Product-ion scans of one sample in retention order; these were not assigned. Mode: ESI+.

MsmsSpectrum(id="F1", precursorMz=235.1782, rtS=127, mz_values=[86.098,125.039,191.187,211.946,212.991,215.010,217.196,230.004,231.926,233.060,235.181], intensity_values=[38,12,12,10,8,9,10,17,8,13,100])

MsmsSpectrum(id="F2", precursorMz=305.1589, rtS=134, mz_values=[137.063,141.149,172.088,186.785,245.101,267.028,287.108], intensity_values=[70,60,100,22,53,57,35])

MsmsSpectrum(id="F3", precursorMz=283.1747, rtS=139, mz_values=[133.083,167.130,177.121,178.111,217.038,259.031,265.102,265.163,266.265,267.267,274.166,281.086,281.188,283.172], intensity_values=[32,8,9,7,7,4,5,8,5,11,9,6,4,100])

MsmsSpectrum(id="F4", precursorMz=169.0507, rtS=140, mz_values=[109.028,123.083,125.056,126.028,131.996,141.055,151.038,169.047], intensity_values=[7,4,7,7,3,15,7,100])

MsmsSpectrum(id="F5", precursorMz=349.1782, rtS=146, mz_values=[113.063,118.051,153.053,185.083,186.082,227.007,227.985,260.077,297.047,325.887,326.866,347.123,349.181], intensity_values=[6,6,6,21,9,5,5,6,8,4,3,5,100])

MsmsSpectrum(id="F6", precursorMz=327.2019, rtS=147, mz_values=[115.084,117.099,133.087,135.101,177.113,194.050,263.123,269.077,285.270,291.104,293.281,309.118,311.238,317.098], intensity_values=[38,39,64,29,29,25,24,31,8,19,19,100,27,37])

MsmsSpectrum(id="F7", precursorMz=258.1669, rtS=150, mz_values=[121.097,183.102,191.027,192.175,193.198,203.060], intensity_values=[84,71,69,38,100,69])

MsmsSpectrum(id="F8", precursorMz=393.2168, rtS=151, mz_values=[181.092,209.085,216.093,279.062,364.259,374.192], intensity_values=[98,85,78,83,100,40])

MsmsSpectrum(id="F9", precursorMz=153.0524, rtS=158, mz_values=[93.031,107.087,125.058,153.056], intensity_values=[18,10,24,100])

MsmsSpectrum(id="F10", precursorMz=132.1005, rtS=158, mz_values=[86.095,113.058,132.100], intensity_values=[32,7,100])

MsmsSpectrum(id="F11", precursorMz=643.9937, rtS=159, mz_values=[197.783,290.937,312.977,327.989,340.255,353.933,422.979,435.071,507.887,522.072,525.180,530.025], intensity_values=[31,79,83,83,100,79,71,55,69,76,64,47])

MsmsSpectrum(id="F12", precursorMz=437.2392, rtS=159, mz_values=[189.055,223.146,242.197,259.072,285.039,308.018,311.054,329.191,332.061,387.912,395.432,396.183,414.272,431.889,434.365,437.234], intensity_values=[11,9,7,4,9,7,2,5,2,7,5,6,7,5,5,100])

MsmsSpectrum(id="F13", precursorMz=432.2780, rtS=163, mz_values=[89.062,90.060,131.071,133.077,134.100,177.111,221.139,239.151,247.080,265.156,266.978,273.967,283.173,315.115,327.195,353.980,371.225,415.178,415.248,416.253,417.248,432.273], intensity_values=[11,3,3,8,3,11,9,3,2,5,3,3,3,3,7,2,9,4,100,19,3,55])

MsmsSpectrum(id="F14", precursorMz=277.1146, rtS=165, mz_values=[84.041,85.045,120.076,152.977,153.152,166.084,167.094,179.105,191.058,204.123,216.130,223.132,229.993,231.114,233.120,257.969,258.243,260.110,261.219,265.017,273.016,277.117], intensity_values=[13,10,9,13,11,48,10,7,6,6,7,18,6,14,8,12,10,7,14,7,9,100])

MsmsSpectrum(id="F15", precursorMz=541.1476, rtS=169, mz_values=[151.075,158.969,188.895,197.020,205.007,229.017,241.046,242.068,248.083,249.106,266.062,271.081,291.141,293.062,294.062,295.021,314.208,337.045,377.068,497.230,499.273,539.195], intensity_values=[9,18,8,8,8,8,7,10,11,7,7,12,8,100,16,11,7,13,7,10,9,10])

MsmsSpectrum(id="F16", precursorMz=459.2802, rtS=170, mz_values=[89.058,117.094,133.086,176.120,177.111,178.116,196.116,221.141,222.142,223.151,265.159,265.184,283.171,307.176,327.202,354.230,357.087,371.233,402.970,415.258,427.221,459.285], intensity_values=[57,8,65,5,64,16,7,5,5,7,9,5,18,4,4,4,4,16,5,12,4,100])

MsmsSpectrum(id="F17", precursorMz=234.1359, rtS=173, mz_values=[86.094,111.041,129.050,147.062,217.105,218.113], intensity_values=[100,24,13,27,35,22])

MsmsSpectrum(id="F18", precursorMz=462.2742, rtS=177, mz_values=[144.991,145.071,147.046,153.065,159.008,189.089,191.075,192.073,235.102,266.080,278.940,297.003,366.202,367.189,383.219,405.230,409.224,410.233,411.026,423.308,427.227,462.268], intensity_values=[15,10,28,11,7,18,24,17,11,12,10,12,8,9,11,8,100,35,8,12,14,34])

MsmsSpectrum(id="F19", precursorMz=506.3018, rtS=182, mz_values=[121.098,189.089,191.071,193.068,235.091,239.929,240.986,268.122,279.121,281.121,293.317,303.036,307.153,319.103,375.087,388.132,411.201,412.199,422.873,453.252,490.234,506.297], intensity_values=[18,18,43,17,17,19,14,14,17,32,15,19,14,17,27,21,23,29,17,100,23,68])

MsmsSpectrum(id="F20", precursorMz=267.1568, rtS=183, mz_values=[81.069,109.058,131.976,135.041,146.095,182.075,187.075,188.074,189.090,208.044,215.107,231.105,231.138,234.088,237.112,249.110,250.111,251.078,251.163,265.250,267.156], intensity_values=[4,2,1,1,1,3,2,3,3,2,2,3,1,2,1,23,2,1,2,2,100])

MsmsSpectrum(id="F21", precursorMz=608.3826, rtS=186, mz_values=[89.059,133.089,134.101,135.098,175.101,176.980,177.112,258.026,265.171,284.173,361.067,383.874,397.256,425.068,435.174,459.293,470.213,548.332,591.367,592.363,593.385,608.390], intensity_values=[2,16,2,2,5,2,15,2,2,2,2,2,2,2,2,3,2,2,33,8,2,100])

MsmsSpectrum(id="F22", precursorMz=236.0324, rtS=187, mz_values=[86.093,121.027,180.985,190.127,194.067,199.988,211.970,213.004,217.117,231.014,232.015], intensity_values=[22,31,11,31,34,30,30,27,23,100,31])

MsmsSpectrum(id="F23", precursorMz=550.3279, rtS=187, mz_values=[147.048,157.100,159.059,191.068,191.082,205.101,221.997,235.097,243.099,257.970,321.922,339.933,359.277,454.249,456.982,497.281,498.282,499.285,515.279,547.223,548.206,550.325], intensity_values=[34,14,19,25,20,15,10,35,15,15,12,15,12,24,14,100,28,18,14,38,28,61])

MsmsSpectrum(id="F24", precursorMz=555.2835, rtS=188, mz_values=[137.058,181.047,191.058,229.159,301.025,313.103,369.110,385.237,397.125,407.155,414.256,492.212,503.223,539.241,539.281,552.325,553.320,555.280], intensity_values=[9,43,7,10,11,8,6,8,8,10,3,6,5,6,9,5,13,100])

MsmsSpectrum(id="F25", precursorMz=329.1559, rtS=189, mz_values=[97.105,138.135,205.118,207.117,217.112,229.065,268.118,268.897,296.134,309.107,310.121,327.169,329.153], intensity_values=[24,15,16,13,22,13,12,15,11,7,15,9,100])

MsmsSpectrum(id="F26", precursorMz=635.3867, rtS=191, mz_values=[131.077,133.086,177.111,209.128,221.138,223.140,285.070,309.192,327.208,353.216,372.220,375.197,397.243,397.292,415.254,415.946,433.060,466.063,547.318,592.358,593.379,635.396], intensity_values=[21,21,34,11,34,10,9,12,12,9,11,11,17,14,12,15,12,15,16,10,14,100])

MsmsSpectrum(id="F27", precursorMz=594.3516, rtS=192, mz_values=[103.018,140.074,145.069,147.048,149.051,161.118,189.103,191.073,192.069,205.015,215.140,235.101,237.104,279.131,303.072,368.164,453.021,501.246,512.520,541.304,542.293,594.346], intensity_values=[12,17,26,40,13,11,21,33,17,17,16,19,15,21,12,13,15,13,17,68,33,100])

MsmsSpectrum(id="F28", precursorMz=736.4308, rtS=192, mz_values=[111.042,115.083,133.089,155.067,175.031,175.093,181.083,217.108,241.073,257.063,281.033,286.922,355.071,383.112,393.108,394.212,590.915,592.204,719.406,720.424,733.259,736.427], intensity_values=[16,14,30,12,13,16,19,12,12,11,18,13,12,15,12,13,12,14,45,12,22,100])

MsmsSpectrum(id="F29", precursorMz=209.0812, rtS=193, mz_values=[89.038,97.064,103.048,143.997,149.057,162.008,165.030,165.049,168.079,168.954,176.054,177.055,179.060,181.081,186.938,189.909,190.947,191.136,192.107,193.071,197.035,197.059], intensity_values=[29,44,37,30,35,30,43,33,49,26,100,63,30,25,40,14,15,25,44,40,45,43])

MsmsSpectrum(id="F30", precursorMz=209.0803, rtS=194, mz_values=[117.036,125.065,159.041,166.058,177.053,178.062,180.074,181.081,191.052,191.077,191.139,192.073,209.078], intensity_values=[14,15,15,3,31,16,12,11,15,25,12,22,100])

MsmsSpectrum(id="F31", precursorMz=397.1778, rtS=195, mz_values=[133.080,137.053,146.921,150.961,175.095,205.046,211.093,224.108,238.072,239.155,247.095,261.115,262.130,265.104,289.227,312.102,369.050,393.972,395.197,397.178], intensity_values=[16,39,7,11,11,5,15,14,14,16,7,17,19,17,17,14,5,8,41,100])

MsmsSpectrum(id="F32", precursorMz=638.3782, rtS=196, mz_values=[101.046,117.094,146.061,147.047,148.049,189.101,191.071,233.113,235.097,264.076,293.182,323.140,367.182,419.173,421.024,438.136,500.209,543.295,585.320,586.341,587.340,638.378], intensity_values=[13,26,17,100,12,15,59,11,14,13,11,14,16,19,16,12,10,10,52,14,26,74])

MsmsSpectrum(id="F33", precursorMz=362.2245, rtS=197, mz_values=[87.043,107.067,133.084,147.044,199.123,200.844,201.068,219.130,221.132,226.148,297.190,307.032,309.188], intensity_values=[17,10,100,7,12,4,11,14,9,10,9,10,8])

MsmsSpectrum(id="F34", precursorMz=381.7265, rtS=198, mz_values=[89.058,133.085,155.066,165.102,167.040,167.935,173.084,175.095,177.111,188.101,210.115,221.141,233.069,235.111,244.982,267.155,283.177,309.187,319.057,321.140,371.228,373.243], intensity_values=[48,45,27,24,17,21,20,33,100,23,35,46,23,16,22,23,24,16,25,18,23,16])

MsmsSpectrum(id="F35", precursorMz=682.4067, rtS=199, mz_values=[133.086,145.071,147.048,186.069,191.072,235.100,247.085,261.131,297.139,307.149,341.201,352.133,359.245,377.064,484.945,486.934,550.994,624.892,629.352,632.355,641.007,682.408], intensity_values=[9,8,41,6,24,17,6,8,7,6,9,9,6,7,9,8,5,7,25,6,5,100])

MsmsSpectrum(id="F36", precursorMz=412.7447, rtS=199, mz_values=[83.048,89.060,109.065,133.087,151.067,177.114,188.143,242.029,250.094,255.131,283.171,284.153,303.176,313.204,331.176,332.216,333.412,344.973,381.200,405.226,411.226], intensity_values=[43,100,33,80,19,27,32,21,24,28,17,27,16,18,20,23,5,20,26,35,34])

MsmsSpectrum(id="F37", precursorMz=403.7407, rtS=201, mz_values=[89.059,133.083,155.072,177.112,179.124,195.129,206.088,233.068,261.125,283.171,313.122,327.188,331.958,347.184,348.160,349.189,360.137,368.132,373.212,383.211,389.161,401.292], intensity_values=[34,37,55,100,38,29,23,56,18,21,31,20,44,37,19,22,47,18,27,36,37,21])

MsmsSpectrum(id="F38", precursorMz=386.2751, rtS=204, mz_values=[89.060,131.106,169.016,175.129,177.048,177.112,219.147,221.142,225.024,243.049,248.921,251.907,263.191,264.195,286.274,307.920,327.023,353.107,369.107,369.246,370.247,386.278], intensity_values=[21,77,25,21,34,50,22,22,24,21,21,17,29,28,32,17,17,17,21,100,42,77])

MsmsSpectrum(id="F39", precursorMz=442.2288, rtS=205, mz_values=[118.091,135.101,143.107,155.037,167.971,198.921,233.079,245.102,246.098,263.114,289.132,291.108,292.134,309.176,317.119,336.139,360.970,379.197,395.108,419.022,425.206,426.200], intensity_values=[22,75,14,15,10,8,96,52,22,52,14,100,9,10,14,9,9,35,10,10,32,32])

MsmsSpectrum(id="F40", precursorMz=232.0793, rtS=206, mz_values=[111.044,117.092,135.115,142.088,161.093,173.046,183.021,191.986,209.072,217.116], intensity_values=[76,54,38,34,19,53,31,41,100,37])

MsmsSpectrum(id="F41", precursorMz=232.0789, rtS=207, mz_values=[111.047,165.045,183.028,191.033,191.058,196.983,209.034,211.070,226.055,230.034,232.078], intensity_values=[23,28,22,23,36,14,30,15,10,28,100])

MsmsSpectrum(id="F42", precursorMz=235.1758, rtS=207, mz_values=[86.098,163.116,186.181,187.071,190.161,191.097,191.953,193.024,195.131,210.949,211.101,212.952,218.110], intensity_values=[100,26,19,18,23,34,26,30,30,25,20,18,19])

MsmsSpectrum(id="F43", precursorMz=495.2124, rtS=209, mz_values=[125.034,137.063,139.052,151.038,188.980,223.075,233.137,249.120,269.101,279.140,293.191,295.080,297.155,298.152,313.093,315.172,316.157,328.115,452.228,458.260,492.246,495.215], intensity_values=[3,12,2,8,3,2,3,2,2,6,3,5,5,2,4,5,2,2,3,2,3,100])

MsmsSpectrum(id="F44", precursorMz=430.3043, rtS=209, mz_values=[127.107,131.107,133.085,139.105,149.075,153.090,167.084,176.140,177.113,217.146,221.135,233.064,239.146,265.162,267.137,279.086,385.112,403.033,413.266,414.297,426.890,430.299], intensity_values=[26,45,23,15,21,27,20,25,42,20,22,24,14,22,16,19,14,25,69,21,14,100])

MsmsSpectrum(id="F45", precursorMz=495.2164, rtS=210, mz_values=[185.082,241.048,252.947,286.931,295.074,299.996,307.806,349.069,377.066,430.511,459.257,469.703,477.193,481.209,493.291,495.212], intensity_values=[9,13,7,5,12,17,7,7,10,3,8,5,3,6,8,100])

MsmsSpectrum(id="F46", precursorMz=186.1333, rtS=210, mz_values=[93.039,122.076,153.128,163.112,164.120,180.097,181.121,181.137,186.131], intensity_values=[3,8,11,100,11,6,9,6,54])

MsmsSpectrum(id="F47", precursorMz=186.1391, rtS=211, mz_values=[75.025,89.044,117.978,128.952,146.957,163.114,165.109,169.088,169.119,181.117,181.950,182.119], intensity_values=[18,13,8,8,10,100,9,6,13,37,9,8])

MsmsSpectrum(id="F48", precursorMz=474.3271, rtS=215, mz_values=[87.048,133.083,140.071,167.076,177.110,179.124,220.142,225.115,238.138,263.183,265.168,280.066,283.178,315.163,365.204,383.102,385.127,417.230,434.232,457.304,458.304,474.330], intensity_values=[11,9,13,13,22,11,13,13,11,12,9,11,15,9,11,11,17,12,13,40,43,100])

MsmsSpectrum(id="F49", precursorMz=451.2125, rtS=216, mz_values=[109.063,133.089,134.088,140.067,173.081,174.084,211.099,217.103,233.074,241.137,255.101,261.131,265.161,266.071,301.163,303.692,323.170,365.021,372.233,433.212,436.227,449.240], intensity_values=[19,25,11,12,23,29,13,100,19,21,14,17,12,15,11,20,44,14,13,48,13,16])

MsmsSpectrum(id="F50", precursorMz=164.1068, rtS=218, mz_values=[94.064,164.109], intensity_values=[21,100])

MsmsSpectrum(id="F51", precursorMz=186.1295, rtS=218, mz_values=[93.038,93.069,109.102,127.093,136.093,145.107,162.005,163.114,163.947,165.025,181.125,181.951,182.125,186.130], intensity_values=[5,7,6,5,7,6,8,100,9,3,30,8,10,52])

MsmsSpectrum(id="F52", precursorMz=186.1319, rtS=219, mz_values=[75.027,79.023,93.068,99.070,121.107,138.990,145.105,163.115,164.107,167.108,169.083,181.124,181.949,182.119,186.128], intensity_values=[11,9,4,7,10,10,38,100,7,7,6,31,6,8,71])

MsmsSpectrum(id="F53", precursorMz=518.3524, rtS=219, mz_values=[131.067,133.088,134.093,164.098,184.074,211.018,215.089,219.114,221.118,221.153,261.140,273.150,307.201,329.200,332.178,365.216,413.135,431.107,486.233,501.328,505.337,518.358], intensity_values=[16,26,17,15,15,15,11,13,20,21,22,15,17,16,19,12,18,12,11,44,13,100])

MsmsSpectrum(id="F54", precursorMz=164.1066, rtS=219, mz_values=[94.068,139.950,139.986,164.104], intensity_values=[19,13,15,100])

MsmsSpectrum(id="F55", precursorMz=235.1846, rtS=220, mz_values=[86.094,87.096,97.064,111.076,157.129,191.028,209.109,210.058,211.207,217.115,219.139], intensity_values=[100,31,22,27,38,16,22,27,18,27,16])

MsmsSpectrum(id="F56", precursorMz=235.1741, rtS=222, mz_values=[86.100,191.024,208.144,212.951,217.106], intensity_values=[100,13,51,64,64])

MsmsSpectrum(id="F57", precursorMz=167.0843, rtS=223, mz_values=[84.959,143.997,149.076,152.056,162.006,165.063,167.084], intensity_values=[25,28,13,12,31,11,100])

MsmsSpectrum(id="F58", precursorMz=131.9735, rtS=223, mz_values=[86.092,122.028,122.419], intensity_values=[86,100,16])

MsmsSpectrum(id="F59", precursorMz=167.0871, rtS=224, mz_values=[125.090,143.998,152.061,165.077,167.087], intensity_values=[27,32,23,5,100])

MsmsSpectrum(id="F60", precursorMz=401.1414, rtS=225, mz_values=[89.057,133.086,143.105,175.011,179.030,193.126,231.067,236.999,249.068,266.966,269.130,281.086,313.127,314.131,315.130,341.119,356.828,359.132,399.137,399.199,399.234,401.143], intensity_values=[6,5,5,5,7,7,4,5,5,5,8,5,100,14,4,7,4,21,5,5,4,63])

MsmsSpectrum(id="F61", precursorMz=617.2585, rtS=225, mz_values=[175.059,177.111,191.069,231.072,245.934,280.010,315.178,316.185,330.090,331.214,336.110,336.950,353.946,381.954,393.972,455.991,457.981,465.982,558.043,573.918,614.361,617.262], intensity_values=[11,10,8,7,7,14,8,12,10,10,23,9,10,7,14,10,9,7,16,11,8,100])

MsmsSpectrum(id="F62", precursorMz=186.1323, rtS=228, mz_values=[79.020,93.035,107.049,124.085,127.034,127.096,145.107,151.108,163.114,164.113,167.101,181.125,182.126,186.130], intensity_values=[6,5,5,4,3,3,2,2,100,22,4,52,7,78])

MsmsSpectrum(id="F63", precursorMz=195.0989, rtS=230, mz_values=[97.993,119.088,151.096,162.058,163.040,166.116,195.097], intensity_values=[8,11,8,8,12,2,100])

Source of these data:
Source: Homo sapiens
MS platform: maXis
Preparation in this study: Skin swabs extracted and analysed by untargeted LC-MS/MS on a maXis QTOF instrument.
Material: skin swab
Clinical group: psoriasis
Study: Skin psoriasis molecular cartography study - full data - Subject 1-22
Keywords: Skin, Psoriasis
